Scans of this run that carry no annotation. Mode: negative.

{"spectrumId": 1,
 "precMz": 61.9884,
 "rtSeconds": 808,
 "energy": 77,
 "mz_array": [45.994,61.988],
 "intensity_array": [7,100]}

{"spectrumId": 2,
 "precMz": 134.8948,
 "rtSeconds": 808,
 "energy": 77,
 "mz_array": [99.926,134.895],
 "intensity_array": [12,100]}

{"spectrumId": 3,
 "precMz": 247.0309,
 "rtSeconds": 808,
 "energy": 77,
 "mz_array": [53.157,58.197,58.820,58.824,64.953,77.011,105.173,109.363,124.020,152.436],
 "intensity_array": [26,23,23,23,28,62,21,22,100,23]}

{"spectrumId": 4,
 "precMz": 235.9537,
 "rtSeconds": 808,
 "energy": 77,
 "mz_array": [59.014,99.282,142.055,149.997,224.469],
 "intensity_array": [100,85,76,76,86]}

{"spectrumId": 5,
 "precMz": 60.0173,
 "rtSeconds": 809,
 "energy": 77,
 "mz_array": [59.014,60.017],
 "intensity_array": [1,100]}

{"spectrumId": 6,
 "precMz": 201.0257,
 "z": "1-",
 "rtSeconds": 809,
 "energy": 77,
 "mz_array": [46.164,59.014,61.856,109.518,152.148,157.035,171.536],
 "intensity_array": [4,100,4,4,5,5,4]}

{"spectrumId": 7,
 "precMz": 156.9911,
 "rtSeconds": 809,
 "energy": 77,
 "mz_array": [40.911,46.040,59.014],
 "intensity_array": [10,8,100]}

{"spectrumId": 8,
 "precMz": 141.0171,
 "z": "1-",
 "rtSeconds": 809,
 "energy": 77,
 "mz_array": [59.014],
 "intensity_array": [100]}

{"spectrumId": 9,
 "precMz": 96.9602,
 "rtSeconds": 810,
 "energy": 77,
 "mz_array": [78.959,79.957,96.960],
 "intensity_array": [12,23,100]}

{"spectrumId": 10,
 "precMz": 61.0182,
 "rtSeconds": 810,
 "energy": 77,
 "mz_array": [61.018],
 "intensity_array": [100]}

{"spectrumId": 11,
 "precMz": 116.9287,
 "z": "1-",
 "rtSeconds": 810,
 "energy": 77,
 "mz_array": [57.941,73.030,99.926,116.929],
 "intensity_array": [2,11,30,100]}

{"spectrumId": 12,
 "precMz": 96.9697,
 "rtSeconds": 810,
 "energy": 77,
 "mz_array": [78.959,79.958],
 "intensity_array": [51,100]}

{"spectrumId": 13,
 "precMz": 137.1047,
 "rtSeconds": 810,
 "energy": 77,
 "mz_array": [48.978,99.926,119.017,137.105],
 "intensity_array": [11,65,18,100]}

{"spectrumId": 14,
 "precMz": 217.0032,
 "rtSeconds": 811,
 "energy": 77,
 "mz_array": [59.014,79.958,96.960,174.993,217.005],
 "intensity_array": [100,12,46,31,8]}

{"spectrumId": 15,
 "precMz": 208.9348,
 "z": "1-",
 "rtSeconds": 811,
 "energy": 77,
 "mz_array": [70.120,105.693,118.039,173.611],
 "intensity_array": [86,89,87,100]}

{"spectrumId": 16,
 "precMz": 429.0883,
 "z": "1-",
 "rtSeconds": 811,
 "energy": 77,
 "mz_array": [56.558,74.834],
 "intensity_array": [100,100]}

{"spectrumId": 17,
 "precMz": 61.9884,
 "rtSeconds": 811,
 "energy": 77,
 "mz_array": [45.994,61.988],
 "intensity_array": [6,100]}

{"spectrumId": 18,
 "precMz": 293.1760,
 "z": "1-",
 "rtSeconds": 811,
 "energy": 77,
 "mz_array": [55.715,73.856,78.661,117.194,220.147,221.155,236.105],
 "intensity_array": [7,7,8,6,50,100,50]}

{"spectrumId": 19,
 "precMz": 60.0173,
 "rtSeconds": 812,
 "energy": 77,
 "mz_array": [60.017],
 "intensity_array": [100]}

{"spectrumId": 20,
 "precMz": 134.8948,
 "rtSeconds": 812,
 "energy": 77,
 "mz_array": [72.066,99.926,134.895],
 "intensity_array": [1,14,100]}

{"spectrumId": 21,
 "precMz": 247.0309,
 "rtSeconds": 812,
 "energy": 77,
 "mz_array": [64.953,77.011,109.695,124.020,140.803,170.342],
 "intensity_array": [46,100,40,94,43,46]}

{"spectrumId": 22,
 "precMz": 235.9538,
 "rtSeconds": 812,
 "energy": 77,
 "mz_array": [53.841,59.014,62.206,102.829,106.354,140.338],
 "intensity_array": [56,100,48,46,44,51]}

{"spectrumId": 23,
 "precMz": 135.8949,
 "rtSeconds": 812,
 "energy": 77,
 "mz_array": [82.223,97.229,100.926,102.555,135.895],
 "intensity_array": [11,10,12,10,100]}

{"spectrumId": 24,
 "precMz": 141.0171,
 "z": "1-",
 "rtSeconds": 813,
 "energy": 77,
 "mz_array": [59.014],
 "intensity_array": [100]}

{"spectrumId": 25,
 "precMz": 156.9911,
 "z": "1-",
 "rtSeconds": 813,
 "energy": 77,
 "mz_array": [42.521,49.201,59.014,107.363],
 "intensity_array": [8,8,100,9]}

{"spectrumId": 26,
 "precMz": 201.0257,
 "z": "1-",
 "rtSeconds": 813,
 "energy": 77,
 "mz_array": [59.014,129.944,188.939,201.026],
 "intensity_array": [100,4,6,7]}

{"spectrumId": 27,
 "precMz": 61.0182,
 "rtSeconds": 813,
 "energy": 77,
 "mz_array": [60.993,61.018],
 "intensity_array": [1,100]}

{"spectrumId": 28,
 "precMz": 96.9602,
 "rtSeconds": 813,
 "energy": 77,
 "mz_array": [78.959,79.958,96.960],
 "intensity_array": [22,22,100]}

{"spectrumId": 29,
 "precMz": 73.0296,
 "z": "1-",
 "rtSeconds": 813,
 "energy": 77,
 "mz_array": [43.904,73.030],
 "intensity_array": [4,100]}

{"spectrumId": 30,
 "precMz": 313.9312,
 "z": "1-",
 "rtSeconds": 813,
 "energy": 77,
 "mz_array": [61.988,91.228,103.340,114.503,139.471,146.422],
 "intensity_array": [100,15,14,13,14,16]}

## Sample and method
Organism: Escherichia coli
Instrument: Thermo Orbitrap Exploris 240
Material: bacterial cell pellet
Dose: 4x MIC
Time: 4 h
Strain: clinical isolate
Dataset: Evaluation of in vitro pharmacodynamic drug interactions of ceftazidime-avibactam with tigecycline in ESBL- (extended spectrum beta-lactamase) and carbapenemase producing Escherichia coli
